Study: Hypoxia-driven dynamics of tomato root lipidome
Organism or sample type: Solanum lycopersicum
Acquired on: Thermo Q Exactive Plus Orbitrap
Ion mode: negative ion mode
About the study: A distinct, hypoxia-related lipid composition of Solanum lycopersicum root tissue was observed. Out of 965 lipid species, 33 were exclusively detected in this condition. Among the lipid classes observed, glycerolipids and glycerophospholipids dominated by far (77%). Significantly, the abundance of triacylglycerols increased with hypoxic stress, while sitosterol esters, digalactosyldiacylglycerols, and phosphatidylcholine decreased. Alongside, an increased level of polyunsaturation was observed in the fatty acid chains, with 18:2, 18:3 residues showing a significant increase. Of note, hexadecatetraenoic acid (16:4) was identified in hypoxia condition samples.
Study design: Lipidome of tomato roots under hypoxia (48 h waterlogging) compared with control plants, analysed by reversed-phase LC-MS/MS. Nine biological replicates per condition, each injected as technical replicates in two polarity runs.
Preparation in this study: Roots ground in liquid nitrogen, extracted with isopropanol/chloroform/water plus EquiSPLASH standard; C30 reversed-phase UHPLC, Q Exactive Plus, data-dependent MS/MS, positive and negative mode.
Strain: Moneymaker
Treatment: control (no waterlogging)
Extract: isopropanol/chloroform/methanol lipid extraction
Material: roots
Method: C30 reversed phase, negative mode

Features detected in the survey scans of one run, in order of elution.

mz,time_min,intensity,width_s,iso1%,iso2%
146.930,20.29,5.4e4,58,-,-
322.798,20.29,5.1e4,46,-,-
130.928,20.32,3.9e5,29,-,-
856.652,20.32,7.0e4,10,-,-
860.639,20.32,6.4e4,6,-,-
490.786,20.32,5.1e4,8,-,-
228.905,20.35,2.6e5,290,-,-
127.039,20.35,8.1e4,10,-,-
112.981,20.37,2.3e5,32,-,-
712.610,20.37,1.1e5,13,48,-
115.878,20.40,1.3e5,70,-,-
112.945,20.43,1.7e5,32,-,-
113.024,20.43,1.0e5,5,-,-
826.588,20.43,7.8e4,10,55,-
144.865,20.43,6.9e4,29,-,-
780.598,20.43,6.4e4,8,-,-
115.923,20.46,1.7e5,118,-,-
158.892,20.46,6.9e4,27,-,-
160.917,20.48,3.9e5,269,-,-
130.928,20.51,3.6e5,11,-,-
134.921,20.51,2.3e5,18,-,-
583.137,20.51,1.7e5,34,-,-
134.926,20.51,1.1e5,136,-,-
144.979,20.51,6.4e4,29,-,-
636.594,20.51,5.8e4,11,-,-
882.623,20.51,5.5e4,10,-,-
782.525,20.53,1.5e5,10,49,-
115.960,20.53,1.4e5,35,-,-
116.969,20.53,8.4e4,58,-,-
960.706,20.53,5.9e4,6,-,-
890.685,20.56,2.4e5,18,19,-
115.959,20.56,1.2e5,13,-,-
159.039,20.56,1.1e5,13,-,-
629.127,20.56,1.1e5,38,-,-
794.584,20.56,6.8e4,10,-,-
868.608,20.61,5.5e5,13,54,-
176.912,20.61,2.8e5,6,-,-
207.050,20.61,1.2e5,6,-,-
130.928,20.64,3.8e5,13,-,-
158.968,20.64,1.9e5,37,-,-
842.673,20.64,1.2e5,13,37,-
144.916,20.64,1.0e5,126,-,-
100.929,20.64,5.1e4,14,-,-
115.915,20.67,1.9e5,26,-,-
737.594,20.67,1.5e5,11,62,-
483.196,20.67,1.3e5,30,44,-
783.601,20.67,9.4e4,10,-,-
236.930,20.67,9.1e4,10,-,-
956.666,20.67,7.4e4,19,67,-
700.610,20.67,7.3e4,6,-,-
196.878,20.67,5.8e4,22,-,-
313.079,20.67,5.2e4,11,-,-
158.968,20.69,1.6e5,16,-,-
159.041,20.69,1.3e5,37,-,-
144.979,20.69,6.0e4,16,-,-
134.921,20.72,2.3e5,32,-,-
112.981,20.72,1.7e5,10,-,-
879.636,20.72,1.3e5,11,58,-
165.040,20.72,6.6e4,11,-,-
193.931,20.72,6.2e4,34,-,-
481.463,20.72,5.9e4,51,-,-
223.028,20.72,5.0e4,11,-,-
130.050,20.72,4.9e4,35,-,-
158.981,20.75,1.5e5,62,-,-
763.609,20.75,9.2e4,8,-,-
239.060,20.75,6.7e4,14,-,-
870.623,20.77,3.7e5,11,48,15
159.893,20.77,1.5e5,318,-,-
898.655,20.77,1.2e5,11,58,-
100.925,20.80,5.5e5,13,-,-
115.961,20.80,1.1e5,13,-,-
144.917,20.80,8.9e4,43,-,-
853.619,20.80,7.8e4,10,70,-
144.980,20.80,6.5e4,27,-,-
183.065,20.80,6.4e4,8,-,-
712.610,20.83,2.6e5,11,52,8
112.980,20.83,2.2e5,38,-,-
826.588,20.83,2.2e5,11,50,-
112.980,20.83,2.0e5,23,-,-
780.598,20.83,1.9e5,11,47,-
161.893,20.83,9.2e4,123,-,-
112.972,20.83,5.0e4,106,-,-
127.039,20.85,8.1e4,30,-,-
194.878,20.85,5.3e4,138,-,-
115.916,20.88,1.3e5,32,-,-
160.892,20.91,1.4e5,35,-,-
112.945,20.94,2.0e5,37,-,-
772.586,20.94,7.2e4,10,46,-
810.601,20.96,8.3e4,11,62,-
552.203,20.96,7.9e4,58,-,-
112.991,20.96,5.6e4,114,-,-
764.613,20.99,5.2e4,8,-,-
100.925,21.02,3.8e5,6,-,-
840.613,21.02,1.3e5,11,53,-
768.636,21.02,1.1e5,14,42,-
332.827,21.02,7.1e4,34,-,-
299.919,21.04,7.3e4,53,-,-
112.997,21.04,6.5e4,21,-,-
112.981,21.07,2.9e5,58,-,-
882.614,21.10,8.3e4,15,-,-
417.876,21.10,7.7e4,24,-,-
527.447,21.12,1.9e5,10,54,-
115.915,21.12,1.6e5,18,-,-
115.879,21.12,1.3e5,75,-,-
158.969,21.12,1.3e5,26,-,-
116.924,21.12,1.3e5,11,-,-
867.636,21.12,1.1e5,10,49,-
130.928,21.15,3.8e5,32,-,-
872.684,21.15,2.9e5,11,54,20
144.918,21.15,6.8e4,27,-,-
233.930,21.15,6.8e4,62,-,-
986.660,21.15,5.3e4,8,-,-
100.925,21.18,5.4e5,10,-,-
118.925,21.18,4.3e5,43,-,-
187.888,21.18,1.3e5,227,-,-
798.602,21.20,1.1e5,11,68,-
144.916,21.20,8.7e4,58,-,-
259.901,21.23,3.7e5,29,-,-
144.866,21.23,7.1e4,67,-,-
131.914,21.26,3.0e5,210,-,-
201.858,21.26,2.2e5,29,-,-
256.906,21.26,1.7e5,29,-,-
115.959,21.26,1.4e5,26,-,-
116.932,21.26,1.1e5,200,-,-
159.039,21.26,1.1e5,29,-,-
637.590,21.26,1.0e5,10,-,-
144.928,21.26,8.8e4,22,-,-
902.694,21.28,4.5e5,16,66,19
134.921,21.28,2.0e5,13,-,-
764.603,21.28,1.7e5,11,49,-
158.981,21.28,1.3e5,29,-,-
112.998,21.28,8.9e4,27,-,-
144.978,21.28,6.2e4,24,-,-
696.615,21.31,2.6e5,11,50,-
116.924,21.31,1.2e5,51,-,-
158.892,21.31,1.0e5,29,-,-
100.929,21.31,5.1e4,24,-,-
824.618,21.34,9.4e4,11,53,-
137.891,21.34,5.2e4,27,-,-
160.892,21.36,1.3e5,24,-,-
136.890,21.39,2.6e5,29,-,-
112.980,21.39,2.6e5,34,-,-
115.915,21.39,1.7e5,30,-,-
158.968,21.39,1.6e5,45,-,-
598.191,21.39,1.5e5,114,-,-
974.722,21.39,1.2e5,11,77,-
584.139,21.42,6.2e4,11,-,-
144.928,21.44,9.1e4,103,-,-
130.928,21.47,3.6e5,21,-,-
134.921,21.47,2.0e5,6,-,-
158.981,21.47,1.4e5,106,-,-
938.655,21.47,8.5e4,10,56,-
824.663,21.47,5.4e4,11,-,-
984.645,21.50,2.0e5,11,66,19
158.968,21.50,1.5e5,35,-,-
158.892,21.50,8.0e4,10,-,-
438.209,21.50,7.3e4,54,-,-
158.910,21.52,1.1e5,19,-,-
204.882,21.52,5.8e4,143,-,-
684.615,21.55,3.9e5,10,42,11
752.603,21.55,1.4e5,11,49,-
726.627,21.55,5.9e4,14,-,-
947.531,21.58,8.2e4,11,69,-
113.023,21.60,2.6e5,38,-,-
643.179,21.63,3.5e5,83,61,-
176.912,21.66,2.4e5,6,-,-
896.638,21.66,6.9e4,11,48,-
203.883,21.66,6.3e4,45,-,-
172.097,21.66,5.6e4,62,-,-
102.932,21.68,5.6e4,123,-,-
158.983,21.68,5.4e4,48,-,-
115.916,21.71,1.1e5,13,-,-
115.879,21.71,1.1e5,14,-,-
796.541,21.71,7.5e4,8,-,-
322.798,21.71,5.2e4,14,-,-
256.906,21.74,1.6e5,22,-,-
115.915,21.74,1.5e5,30,-,-
116.887,21.74,8.5e4,38,-,-
100.925,21.76,5.2e5,6,-,-
259.901,21.76,3.4e5,27,-,-
201.858,21.76,2.2e5,24,-,-
303.899,21.76,1.9e5,27,-,-
198.864,21.76,1.2e5,19,-,-
900.671,21.76,1.1e5,11,87,-
338.858,21.76,1.1e5,21,-,-
332.827,21.76,6.6e4,27,-,-
882.623,21.76,5.7e4,14,56,-
280.899,21.76,5.2e4,14,-,-
213.918,21.76,5.1e4,69,-,-
134.921,21.79,2.1e5,13,-,-
335.856,21.79,1.3e5,26,-,-
260.899,21.79,1.1e5,14,-,-
417.876,21.79,9.4e4,16,-,-
884.639,21.82,3.0e5,10,52,15
902.695,21.82,1.6e5,14,60,-
332.855,21.82,1.0e5,18,-,-
130.928,21.84,3.7e5,19,-,-
115.960,21.84,1.3e5,18,-,-
274.896,21.84,1.1e5,24,-,-
144.916,21.84,7.5e4,51,-,-
144.979,21.84,6.0e4,27,-,-
886.699,21.84,5.2e4,8,-,-
912.671,21.87,2.2e5,11,55,22
159.040,21.87,1.1e5,21,-,-
116.968,21.87,7.6e4,24,-,-
113.023,21.90,2.6e5,19,-,-
158.892,21.90,7.9e4,18,-,-
164.895,21.92,9.7e4,34,-,-
100.925,21.98,5.5e5,19,-,-
146.922,21.98,3.9e5,67,-,-
134.921,21.98,1.9e5,13,-,-
218.878,21.98,1.5e5,310,-,-
135.894,21.98,9.6e4,29,-,-
209.849,21.98,5.6e4,35,-,-
223.028,21.98,5.5e4,11,-,-
313.079,21.98,5.2e4,14,-,-
840.603,22.00,5.7e5,10,53,24
794.613,22.00,5.0e5,11,42,13
680.619,22.00,9.1e4,13,55,-
165.040,22.00,8.5e4,8,-,-
239.060,22.03,8.9e4,11,-,-
121.028,22.06,2.6e5,721,-,-
112.980,22.08,2.3e5,43,-,-
127.039,22.08,9.1e4,117,-,-
116.034,22.08,7.2e4,122,-,-
854.629,22.11,2.1e5,11,-,-
112.998,22.11,9.3e4,24,-,-
111.007,22.11,5.4e4,64,-,-
159.041,22.14,9.0e4,10,-,-
433.369,22.16,5.0e4,70,-,-
881.652,22.19,3.8e5,10,60,21
884.685,22.19,1.9e5,11,55,-
843.636,22.19,1.1e5,11,52,-
202.928,22.19,5.3e4,13,-,-
159.039,22.22,1.1e5,27,-,-
407.169,22.24,1.1e5,87,-,-
416.227,22.24,7.4e4,14,-,-
144.979,22.24,5.4e4,64,-,-
868.644,22.24,5.4e4,10,-,-
855.636,22.27,1.7e5,13,56,-
698.631,22.30,1.7e5,10,57,-
751.609,22.30,7.3e4,10,-,-
812.618,22.32,5.8e5,10,50,14
370.222,22.32,5.3e5,280,24,-
246.824,22.32,5.4e4,22,-,-
130.928,22.35,3.7e5,24,-,-
115.915,22.35,1.6e5,29,-,-
333.856,22.35,1.5e5,26,-,-
116.886,22.35,8.2e4,24,-,-
332.855,22.35,7.0e4,26,-,-
119.933,22.35,6.0e4,22,-,-
766.619,22.35,5.0e4,10,-,-
156.894,22.38,1.3e5,179,-,-
189.888,22.38,7.8e4,27,-,-
198.864,22.38,7.7e4,22,-,-
212.849,22.38,7.5e4,22,-,-
244.849,22.38,6.1e4,13,-,-
193.931,22.38,6.0e4,46,-,-
228.854,22.38,5.9e4,24,-,-
200.851,22.38,5.1e4,24,-,-
134.921,22.40,2.2e5,34,-,-
184.889,22.40,1.2e5,29,-,-
335.856,22.40,1.1e5,27,-,-
287.866,22.40,5.5e4,57,-,-
154.014,22.40,5.1e4,13,-,-
597.189,22.43,3.7e5,78,-,-
191.107,22.43,5.4e4,125,-,-
437.206,22.46,2.5e5,66,-,-
112.980,22.46,2.4e5,45,-,-
199.850,22.46,2.3e5,21,-,-
551.199,22.46,2.2e5,138,-,-
710.631,22.46,2.0e5,10,-,-
115.915,22.46,1.7e5,26,-,-
158.968,22.46,1.5e5,91,-,-
188.887,22.46,1.3e5,29,-,-
778.618,22.46,1.3e5,10,39,-
629.127,22.46,1.1e5,21,41,-
417.876,22.46,8.1e4,18,33,-
290.866,22.46,6.9e4,34,-,-
322.798,22.46,4.9e4,13,-,-
162.892,22.48,2.2e5,317,-,-
112.981,22.48,2.0e5,8,-,-
112.945,22.48,1.8e5,27,-,-
583.136,22.48,1.3e5,19,37,-
159.982,22.48,8.4e4,119,-,-
113.025,22.48,8.2e4,21,-,-
158.892,22.48,7.7e4,14,-,-
294.950,22.48,6.7e4,29,-,-
158.081,22.48,5.5e4,18,-,-
144.916,22.51,7.7e4,47,-,-
211.097,22.51,6.0e4,21,-,-
160.892,22.54,1.6e5,66,-,-
888.670,22.56,8.1e4,13,-,-
889.674,22.56,7.4e4,10,-,-
116.969,22.56,7.3e4,10,-,-
112.998,22.56,6.5e4,11,-,-
843.636,22.62,3.2e5,11,51,17
976.738,22.62,2.5e5,10,59,21
415.224,22.64,2.0e5,208,-,-
645.181,22.64,7.0e4,50,-,-
641.185,22.64,6.6e4,14,-,-
884.683,22.64,5.8e4,8,-,-
961.548,22.67,6.5e4,11,93,-
740.642,22.72,1.7e5,18,46,-
854.619,22.72,1.5e5,16,58,33
698.631,22.72,8.5e4,11,53,-
182.988,22.75,1.4e5,953,-,-
160.892,22.78,1.2e5,13,-,-
134.921,22.81,1.9e5,13,-,-
765.626,22.81,1.5e5,10,48,-
256.906,22.81,1.4e5,26,-,-
811.631,22.81,9.6e4,13,-,-
198.864,22.81,8.7e4,10,-,-
260.899,22.81,6.7e4,29,-,-
259.901,22.83,2.6e5,26,-,-
115.915,22.83,1.5e5,14,-,-
210.848,22.83,6.4e4,24,-,-
113.023,22.86,2.7e5,10,-,-
810.556,22.86,1.3e5,8,56,-
135.894,22.86,1.1e5,24,-,-
159.039,22.86,1.1e5,22,-,-
274.896,22.86,8.4e4,26,-,-
700.602,22.86,5.7e4,10,-,-
898.655,22.89,5.3e5,10,54,16
665.628,22.89,7.1e4,10,-,-
727.622,22.89,6.8e4,10,-,-
112.996,22.89,5.5e4,41,-,-
916.710,22.91,2.2e5,14,51,20
664.624,22.91,9.6e4,11,-,-
115.915,22.94,1.4e5,32,-,-
115.915,22.94,1.4e5,21,-,-
116.924,22.94,1.3e5,35,-,-
100.925,22.96,5.5e5,61,-,-
383.259,22.96,4.7e5,106,30,6
158.969,22.96,1.4e5,13,-,-
869.651,22.96,8.1e4,8,52,-
881.652,22.99,2.2e5,10,76,19
134.921,22.99,1.9e5,14,-,-
728.643,22.99,7.4e4,8,-,-
796.668,22.99,5.5e4,14,-,-
130.928,23.02,3.5e5,35,-,-
353.212,23.02,1.4e5,341,-,-
158.982,23.02,1.3e5,38,-,-
115.879,23.02,1.3e5,19,-,-
116.886,23.02,8.7e4,18,-,-
158.892,23.02,7.5e4,13,-,-
144.865,23.02,6.7e4,29,-,-
251.885,23.02,5.9e4,49,-,-
158.984,23.02,5.1e4,19,-,-
144.928,23.05,7.8e4,11,-,-
112.980,23.07,2.3e5,25,-,-
112.991,23.07,5.8e4,125,-,-
112.980,23.10,2.1e5,29,-,-
884.638,23.10,1.4e5,16,72,-
248.960,23.10,9.3e4,41,-,-
127.039,23.10,8.0e4,33,-,-
112.945,23.13,2.0e5,29,-,-
740.642,23.13,1.4e5,9,45,16
800.618,23.13,1.1e5,9,57,-
808.629,23.13,7.8e4,9,54,-
854.619,23.13,6.3e4,8,69,-
119.933,23.13,5.1e4,48,-,-
239.060,23.15,1.1e5,9,-,-
180.973,23.15,8.9e4,53,-,-
101.633,23.15,6.4e4,6,-,-
313.079,23.18,7.0e4,8,-,-
223.028,23.18,5.0e4,8,-,-
146.922,23.23,3.4e5,41,-,-
113.025,23.26,1.0e5,25,-,-
990.753,23.26,6.4e4,9,57,-
158.892,23.28,8.5e4,24,-,-
159.041,23.28,8.2e4,9,-,-
190.888,23.31,1.9e5,53,-,-
160.892,23.31,1.3e5,45,-,-
112.998,23.31,8.1e4,33,-,-
189.888,23.31,7.9e4,48,-,-
219.878,23.34,2.4e5,53,-,-
221.878,23.34,1.6e5,37,-,-
303.899,23.34,1.2e5,19,-,-
335.856,23.34,1.0e5,18,-,-
212.849,23.34,7.7e4,19,-,-
115.880,23.34,6.9e4,17,-,-
158.911,23.34,6.7e4,11,-,-
843.636,23.34,5.7e4,6,-,-
826.633,23.36,1.4e5,11,46,-
135.894,23.36,7.7e4,19,-,-
118.029,23.36,5.9e4,19,-,-
222.878,23.39,3.8e5,426,-,-
112.981,23.39,2.3e5,24,-,-
900.715,23.39,7.6e4,10,-,-
100.945,23.39,7.5e4,16,-,-
224.880,23.42,1.7e5,53,-,-
895.668,23.42,8.5e4,10,-,-
192.890,23.42,8.2e4,45,-,-
210.848,23.42,5.2e4,21,-,-
206.850,23.42,5.1e4,14,-,-
220.877,23.44,2.8e5,80,-,-
101.923,23.44,1.6e5,16,-,-
334.855,23.44,1.6e5,18,-,-
115.915,23.44,1.6e5,16,-,-
